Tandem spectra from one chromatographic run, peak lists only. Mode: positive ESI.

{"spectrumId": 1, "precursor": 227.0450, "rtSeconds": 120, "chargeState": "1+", "ms2": [[84.9597,0.42],[90.9766,0.08],[98.9865,0.16],[101.9862,0.08],[102.9701,0.08],[116.9971,0.13],[119.9968,0.03],[125.9861,0.05],[128.9503,0.08],[135.0077,0.09],[143.9969,0.04],[144.9919,0.45],[146.9609,0.04],[163.0025,1.00],[163.9403,0.17],[181.0131,0.09],[181.9509,0.09],[186.0184,0.37],[186.9562,0.14]]}

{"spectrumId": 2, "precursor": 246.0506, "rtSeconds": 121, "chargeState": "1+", "ms2": [[84.9597,0.22],[98.9865,0.13],[101.9863,0.05],[102.9701,0.05],[116.9969,0.09],[124.0870,0.07],[125.9861,0.03],[135.0072,0.04],[144.9919,0.50],[163.0025,1.00],[177.9671,0.16],[181.0129,0.11],[186.0184,0.37],[195.9772,0.05],[204.0296,0.04],[205.0246,0.14],[205.9622,0.03]]}

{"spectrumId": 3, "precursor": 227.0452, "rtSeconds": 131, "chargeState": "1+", "ms2": [[84.9597,0.41],[90.9765,0.10],[98.9865,0.15],[101.9861,0.07],[102.9701,0.07],[105.9348,0.03],[116.9971,0.12],[119.9967,0.04],[125.9863,0.06],[128.9506,0.09],[135.0076,0.07],[140.0125,0.03],[143.9969,0.03],[144.9919,0.45],[146.9616,0.05],[163.0026,1.00],[163.9402,0.16],[181.0130,0.11],[181.9507,0.12],[186.0185,0.44],[186.9561,0.14],[204.0290,0.03],[204.9671,0.04]]}

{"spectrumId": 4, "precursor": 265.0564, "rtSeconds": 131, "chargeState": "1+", "ms2": [[51.0544,0.03],[61.0401,0.10],[83.0604,0.07],[84.9598,0.15],[98.9870,0.06],[134.9615,0.06],[144.9920,0.46],[148.9880,0.06],[163.0028,1.00],[177.9670,0.43],[186.0184,0.34],[191.9935,0.08],[194.9936,0.06],[195.9777,0.22],[205.0246,0.27],[210.0046,0.23],[218.9948,0.04],[237.9989,0.04]]}

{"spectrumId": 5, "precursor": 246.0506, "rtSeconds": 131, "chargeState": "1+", "ms2": [[83.0605,0.04],[84.9598,0.25],[90.9476,0.03],[98.9866,0.14],[101.9863,0.05],[102.9703,0.05],[116.9968,0.10],[124.0868,0.05],[125.9861,0.04],[135.0076,0.06],[144.9919,0.51],[163.0026,1.00],[177.9670,0.20],[181.0129,0.10],[186.0185,0.40],[195.9776,0.05],[204.0291,0.06],[205.0250,0.16],[205.9621,0.05],[218.9932,0.04]]}

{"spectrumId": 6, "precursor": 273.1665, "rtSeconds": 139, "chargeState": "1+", "ms2": [[56.0389,0.03],[65.8940,0.03],[83.0217,0.25],[83.0606,0.06],[84.9595,0.05],[144.9917,0.05],[158.1836,0.04],[163.0035,0.04],[273.1669,1.00]]}

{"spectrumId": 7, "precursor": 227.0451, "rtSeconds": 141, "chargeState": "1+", "ms2": [[55.9348,0.04],[84.9597,0.46],[90.9766,0.10],[98.9865,0.17],[101.9862,0.09],[102.9701,0.08],[105.9346,0.03],[116.9970,0.15],[119.9967,0.04],[125.9861,0.06],[128.9506,0.09],[135.0076,0.09],[143.9964,0.04],[144.9919,0.47],[146.9612,0.04],[163.0026,1.00],[163.9402,0.19],[169.9777,0.04],[181.0130,0.11],[181.9508,0.11],[186.0184,0.48],[186.9561,0.16],[204.0292,0.03],[204.9657,0.04]]}

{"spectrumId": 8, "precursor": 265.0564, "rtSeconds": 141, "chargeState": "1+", "ms2": [[61.0401,0.06],[74.9531,0.03],[83.0605,0.06],[84.9598,0.14],[98.9866,0.06],[101.9864,0.06],[116.9969,0.05],[134.9617,0.05],[144.9918,0.60],[148.9881,0.06],[159.9556,0.04],[163.0025,1.00],[166.9991,0.04],[177.9670,0.47],[181.0132,0.07],[186.0187,0.39],[191.9935,0.06],[194.9937,0.17],[195.9773,0.15],[200.9820,0.04],[205.0250,0.25],[210.0047,0.28],[218.9934,0.12],[219.9890,0.04],[237.9986,0.05]]}

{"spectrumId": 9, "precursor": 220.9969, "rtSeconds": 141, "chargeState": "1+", "ms2": [[61.0401,0.07],[98.9865,0.07],[105.0335,1.00],[106.0369,0.07],[116.9971,0.10],[135.0074,0.07],[139.9633,0.06],[157.9743,0.05],[158.0242,0.03],[180.0651,0.10]]}

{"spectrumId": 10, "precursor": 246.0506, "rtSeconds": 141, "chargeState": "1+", "ms2": [[84.9597,0.26],[90.9476,0.03],[98.9864,0.12],[101.9861,0.04],[102.9702,0.04],[116.9971,0.10],[124.0868,0.09],[135.0073,0.04],[144.9919,0.55],[163.0025,1.00],[177.9670,0.14],[181.0130,0.12],[186.0184,0.48],[195.9772,0.04],[204.0290,0.03],[205.0244,0.15],[205.9619,0.03],[218.9936,0.04]]}

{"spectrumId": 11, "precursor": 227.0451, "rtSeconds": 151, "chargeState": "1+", "ms2": [[84.9598,0.47],[90.9767,0.09],[98.9866,0.21],[101.9863,0.08],[102.9702,0.08],[105.9349,0.03],[116.9972,0.12],[119.9971,0.03],[125.9860,0.07],[128.9507,0.09],[135.0076,0.11],[140.0132,0.05],[143.9970,0.04],[144.9920,0.49],[146.9615,0.06],[163.0026,1.00],[163.9402,0.17],[169.9778,0.04],[181.0133,0.10],[181.9509,0.11],[186.0186,0.62],[186.9561,0.17],[187.0214,0.03],[204.0289,0.05],[204.9672,0.04]]}

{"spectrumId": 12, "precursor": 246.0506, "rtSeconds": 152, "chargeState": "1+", "ms2": [[84.9598,0.32],[90.9475,0.04],[98.9866,0.12],[101.9861,0.06],[102.9703,0.05],[116.9970,0.09],[124.0869,0.10],[125.9860,0.04],[135.0074,0.05],[140.0133,0.03],[144.9920,0.59],[163.0026,1.00],[164.0068,0.03],[177.9673,0.18],[181.0125,0.11],[186.0185,0.51],[195.9783,0.05],[204.0293,0.04],[205.0248,0.11],[205.9618,0.04],[218.9946,0.06]]}

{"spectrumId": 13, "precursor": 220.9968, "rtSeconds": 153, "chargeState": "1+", "ms2": [[61.0401,0.07],[98.9867,0.03],[105.0335,1.00],[106.0369,0.10],[111.9685,0.06],[116.9970,0.08],[135.0078,0.04],[139.9631,0.07],[140.0127,0.09],[157.9739,0.07],[158.0240,0.08],[180.0652,0.15],[180.9902,0.03]]}

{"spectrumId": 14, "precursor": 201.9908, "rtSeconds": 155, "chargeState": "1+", "ms2": [[61.0401,1.00],[76.0397,0.04],[83.0217,0.10],[83.0604,0.24],[132.9695,0.04],[138.9863,0.03],[162.0548,0.03]]}

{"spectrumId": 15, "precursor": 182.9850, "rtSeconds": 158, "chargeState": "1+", "ms2": [[61.0401,1.00],[98.0237,0.03],[110.0234,0.08],[142.0460,0.05],[181.0510,0.13]]}

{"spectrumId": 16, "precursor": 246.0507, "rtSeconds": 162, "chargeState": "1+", "ms2": [[83.0607,0.05],[84.9597,0.32],[98.9864,0.13],[101.9862,0.06],[102.9703,0.06],[116.9973,0.09],[124.0867,0.10],[125.9863,0.06],[135.0074,0.05],[140.0128,0.06],[144.9919,0.64],[163.0025,1.00],[177.9669,0.17],[181.0134,0.08],[186.0183,0.61],[195.9777,0.06],[204.0295,0.05],[205.0243,0.20],[218.9935,0.06]]}

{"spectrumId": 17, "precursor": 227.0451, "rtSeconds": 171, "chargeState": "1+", "ms2": [[84.9597,0.49],[90.9766,0.07],[98.9865,0.20],[101.9863,0.06],[102.9702,0.08],[105.9349,0.03],[116.9971,0.14],[125.9861,0.08],[128.9509,0.09],[135.0076,0.09],[140.0128,0.06],[143.9964,0.05],[144.9919,0.47],[146.9611,0.05],[158.0239,0.06],[163.0025,1.00],[163.9400,0.15],[169.9774,0.04],[181.0128,0.10],[181.9507,0.09],[186.0184,0.71],[186.9560,0.16],[187.0215,0.03],[204.0292,0.06]]}

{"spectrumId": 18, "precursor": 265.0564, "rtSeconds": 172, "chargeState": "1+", "ms2": [[61.0401,0.05],[83.0605,0.20],[84.9599,0.20],[98.9866,0.06],[101.9864,0.04],[144.9918,0.44],[148.9881,0.03],[163.0025,1.00],[168.1810,0.04],[172.9881,0.05],[177.9671,0.54],[181.0128,0.07],[186.0183,0.63],[191.9951,0.07],[194.9936,0.20],[195.9776,0.16],[199.7867,0.04],[200.9834,0.08],[205.0237,0.25],[210.0041,0.33],[218.9940,0.22],[219.9883,0.05],[238.0002,0.05],[243.9895,0.04]]}

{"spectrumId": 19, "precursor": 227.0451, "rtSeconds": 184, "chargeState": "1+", "ms2": [[84.9598,0.54],[90.9766,0.07],[98.9865,0.18],[101.9861,0.10],[102.9701,0.09],[105.9347,0.03],[116.9970,0.15],[119.9967,0.03],[125.9863,0.10],[128.9507,0.11],[135.0077,0.09],[140.0129,0.06],[143.9967,0.06],[144.9919,0.53],[146.9612,0.05],[158.0240,0.05],[163.0026,1.00],[163.9402,0.19],[164.0059,0.04],[169.9777,0.04],[181.0129,0.10],[181.9508,0.12],[186.0185,0.87],[186.9560,0.21],[187.0211,0.04],[204.0294,0.07],[204.9666,0.05],[227.0450,0.04]]}

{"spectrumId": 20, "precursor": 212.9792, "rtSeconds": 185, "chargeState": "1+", "ms2": [[57.9909,0.05],[70.9224,0.06],[84.9598,0.34],[88.9529,0.12],[90.9766,0.13],[94.8987,0.05],[108.0420,0.33],[122.0189,0.06],[125.9867,0.19],[128.9506,0.10],[129.9791,0.06],[131.9297,0.11],[132.0038,0.13],[143.9966,0.14],[149.9403,0.27],[150.0143,0.58],[166.9892,0.06],[171.1494,0.23],[172.0403,1.00],[172.9560,0.23],[172.9780,0.13],[173.0305,0.28],[195.9936,0.08]]}

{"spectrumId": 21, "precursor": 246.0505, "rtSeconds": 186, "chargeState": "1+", "ms2": [[84.9598,0.27],[90.9477,0.04],[98.9863,0.14],[101.9862,0.08],[116.9972,0.11],[124.0869,0.21],[125.9864,0.05],[135.0078,0.05],[144.9920,0.57],[163.0027,1.00],[177.9673,0.12],[181.0130,0.12],[186.0185,0.83],[187.0217,0.04],[195.9776,0.05],[204.0291,0.06],[205.0244,0.17],[205.9621,0.05],[218.9936,0.07],[227.0448,0.04]]}

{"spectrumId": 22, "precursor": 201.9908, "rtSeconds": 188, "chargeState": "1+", "ms2": [[61.0401,1.00],[83.0219,0.10],[83.0604,0.32],[90.9765,0.03],[162.0545,0.09]]}

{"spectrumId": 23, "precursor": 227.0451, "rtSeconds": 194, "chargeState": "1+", "ms2": [[84.9598,0.53],[90.9765,0.10],[98.9865,0.19],[101.9862,0.09],[102.9702,0.09],[105.9346,0.03],[116.9970,0.17],[120.9808,0.03],[125.9862,0.12],[128.9505,0.11],[135.0076,0.08],[140.0130,0.08],[143.9967,0.07],[144.9920,0.56],[146.9608,0.06],[158.0240,0.06],[161.9692,0.03],[163.0026,1.00],[163.9404,0.15],[167.0125,0.05],[169.9772,0.06],[181.0132,0.10],[181.9510,0.11],[184.9847,0.04],[186.0185,0.95],[186.9561,0.27],[187.0211,0.05],[204.0287,0.08],[204.9673,0.03],[227.0458,0.07]]}

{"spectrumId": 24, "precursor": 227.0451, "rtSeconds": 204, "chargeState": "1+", "ms2": [[55.9349,0.04],[84.9597,0.60],[90.9766,0.07],[98.9864,0.22],[101.9865,0.08],[102.9704,0.10],[105.9347,0.04],[116.9972,0.17],[119.9966,0.05],[125.9859,0.13],[128.9507,0.13],[135.0076,0.11],[140.0127,0.07],[143.9971,0.05],[144.9919,0.57],[146.9613,0.07],[158.0239,0.06],[158.9606,0.03],[163.0025,1.00],[163.9404,0.26],[167.0127,0.05],[169.9767,0.10],[181.0137,0.08],[181.9505,0.14],[184.9852,0.04],[186.0184,0.94],[186.9562,0.35],[187.0212,0.06],[204.0294,0.07],[204.9668,0.07],[227.0451,0.07]]}

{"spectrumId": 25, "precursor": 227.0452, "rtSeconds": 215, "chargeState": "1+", "ms2": [[55.9350,0.08],[84.9597,0.59],[90.9770,0.07],[98.9865,0.22],[101.9859,0.08],[102.9700,0.08],[105.9351,0.06],[116.9970,0.17],[125.9859,0.15],[128.9504,0.14],[135.0080,0.12],[140.0132,0.09],[144.9919,0.54],[146.9616,0.06],[158.0244,0.05],[161.9696,0.04],[163.0025,1.00],[163.9402,0.25],[163.9645,0.04],[167.0132,0.04],[169.9775,0.08],[181.0131,0.10],[181.9505,0.17],[184.9855,0.06],[186.0184,0.99],[186.9560,0.36],[187.0218,0.05],[204.0279,0.09],[204.9679,0.05],[227.0457,0.09]]}

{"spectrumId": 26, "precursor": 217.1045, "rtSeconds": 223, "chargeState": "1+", "ms2": [[84.9597,0.06],[93.8945,0.04],[100.8859,0.04],[135.0029,0.20],[151.9378,0.04],[153.9377,0.04],[158.0031,0.15],[158.1544,0.06],[167.0250,0.05],[217.1048,1.00]]}

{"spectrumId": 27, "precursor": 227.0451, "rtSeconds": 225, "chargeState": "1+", "ms2": [[84.9598,0.44],[90.9767,0.06],[98.9866,0.16],[101.9861,0.06],[102.9702,0.07],[105.9346,0.05],[116.9971,0.11],[117.9796,0.04],[119.9750,0.04],[125.9863,0.12],[128.9506,0.13],[135.0071,0.08],[140.0129,0.08],[140.9951,0.04],[143.9966,0.06],[144.9920,0.46],[146.9610,0.07],[161.9695,0.05],[163.0026,0.87],[163.9400,0.22],[167.0127,0.05],[169.9774,0.11],[181.0131,0.10],[181.9510,0.12],[184.9853,0.06],[186.0185,1.00],[186.9561,0.35],[186.9812,0.04],[204.0291,0.08],[204.9669,0.04],[227.0447,0.07]]}

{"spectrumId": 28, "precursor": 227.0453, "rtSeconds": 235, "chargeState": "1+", "ms2": [[84.9598,0.46],[90.9766,0.06],[98.9865,0.13],[101.9862,0.07],[102.9705,0.05],[116.9971,0.11],[119.9754,0.04],[125.9865,0.11],[128.9508,0.15],[135.0078,0.07],[140.0130,0.09],[140.9960,0.05],[143.9973,0.05],[144.9920,0.42],[146.9615,0.08],[158.0238,0.05],[161.9694,0.06],[163.0027,0.77],[163.9404,0.22],[163.9645,0.04],[167.0126,0.05],[169.9775,0.10],[181.0130,0.09],[181.9509,0.15],[184.9856,0.07],[186.0186,1.00],[186.9562,0.27],[186.9814,0.04],[204.0297,0.06],[204.9673,0.06],[227.0448,0.08]]}

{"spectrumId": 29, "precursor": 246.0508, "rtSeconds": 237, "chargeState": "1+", "ms2": [[83.0606,0.20],[84.9598,0.37],[98.9866,0.23],[102.9700,0.03],[116.9972,0.06],[124.0871,0.45],[125.9861,0.06],[136.9855,0.04],[138.9806,0.04],[140.0128,0.05],[144.9920,0.67],[163.0026,0.87],[167.0126,0.04],[177.9667,0.27],[180.9757,0.05],[181.0139,0.05],[186.0186,1.00],[195.9772,0.12],[200.9830,0.05],[203.9912,0.05],[204.0291,0.09],[205.0246,0.17],[205.9627,0.11],[205.9861,0.04],[218.9937,0.26],[227.0453,0.10]]}

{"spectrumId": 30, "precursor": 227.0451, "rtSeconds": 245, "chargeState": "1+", "ms2": [[55.9349,0.04],[84.9598,0.41],[90.9767,0.04],[98.9865,0.17],[101.9861,0.06],[102.9701,0.06],[105.9347,0.05],[116.9971,0.11],[125.9859,0.14],[128.9506,0.12],[135.0077,0.05],[139.9875,0.04],[140.0130,0.09],[143.9966,0.06],[144.9919,0.39],[146.9615,0.05],[161.9694,0.05],[163.0025,0.70],[163.9402,0.21],[163.9648,0.04],[167.0127,0.05],[169.9773,0.08],[181.0131,0.06],[181.9507,0.09],[184.9860,0.09],[186.0185,1.00],[186.9561,0.25],[186.9802,0.07],[204.0286,0.07],[204.9660,0.05],[227.0448,0.08]]}

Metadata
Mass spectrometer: Q Exactive
Study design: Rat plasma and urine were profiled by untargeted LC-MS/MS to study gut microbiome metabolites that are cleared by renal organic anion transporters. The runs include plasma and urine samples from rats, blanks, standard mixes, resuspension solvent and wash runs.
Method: C18 RP-UHPLC, Q Exactive, positive mode
Run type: blank
Tags: Urine, Plasma, metabolomics
